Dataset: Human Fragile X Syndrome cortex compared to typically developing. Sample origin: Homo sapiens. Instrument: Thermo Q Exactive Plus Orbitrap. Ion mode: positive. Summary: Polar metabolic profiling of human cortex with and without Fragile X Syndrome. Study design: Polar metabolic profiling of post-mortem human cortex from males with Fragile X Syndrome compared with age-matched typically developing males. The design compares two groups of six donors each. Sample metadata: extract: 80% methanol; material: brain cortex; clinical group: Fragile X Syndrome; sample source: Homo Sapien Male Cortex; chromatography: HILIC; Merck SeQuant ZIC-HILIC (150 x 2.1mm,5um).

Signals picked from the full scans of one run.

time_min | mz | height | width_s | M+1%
1.87 | 316.158 | 1.6e5 | 20 | -
1.87 | 219.138 | 1.5e5 | 17 | -
1.87 | 312.116 | 1.3e5 | 43 | -
1.87 | 147.117 | 1.3e5 | 20 | -
1.87 | 127.076 | 1.3e5 | 19 | -
1.87 | 99.081 | 1.2e5 | 17 | -
1.87 | 336.202 | 1.1e5 | 9 | -
1.87 | 371.326 | 1.0e5 | 19 | -
1.87 | 221.154 | 9.8e4 | 23 | -
1.87 | 157.086 | 9.6e4 | 13 | -
1.87 | 197.154 | 9.6e4 | 16 | -
1.87 | 386.275 | 8.4e4 | 22 | -
1.87 | 337.260 | 8.3e4 | 12 | -
1.87 | 239.128 | 7.8e4 | 23 | -
1.87 | 325.222 | 7.7e4 | 9 | -
1.87 | 292.175 | 7.6e4 | 7 | -
1.87 | 137.133 | 7.3e4 | 17 | -
1.87 | 296.131 | 6.9e4 | 12 | -
1.87 | 167.143 | 6.9e4 | 16 | -
1.87 | 159.157 | 5.8e4 | 16 | -
1.90 | 398.153 | 4.6e5 | 13 | 23
1.90 | 288.253 | 2.8e5 | 19 | -
1.90 | 111.081 | 2.7e5 | 20 | -
1.90 | 137.096 | 2.7e5 | 22 | -
1.90 | 169.086 | 2.6e5 | 15 | -
1.90 | 139.112 | 2.4e5 | 20 | -
1.90 | 281.196 | 2.0e5 | 12 | -
1.90 | 240.196 | 1.8e5 | 12 | -
1.90 | 237.170 | 1.7e5 | 12 | -
1.90 | 99.044 | 1.6e5 | 17 | -
1.90 | 212.091 | 1.4e5 | 10 | -
1.90 | 311.206 | 1.3e5 | 16 | -
1.90 | 201.128 | 1.3e5 | 15 | -
1.90 | 223.133 | 1.2e5 | 16 | -
1.90 | 217.107 | 1.1e5 | 13 | -
1.90 | 335.222 | 1.0e5 | 26 | -
1.90 | 95.050 | 8.9e4 | 38 | -
1.90 | 352.233 | 8.5e4 | 9 | -
1.90 | 262.165 | 7.3e4 | 13 | -
1.90 | 235.169 | 7.2e4 | 22 | -
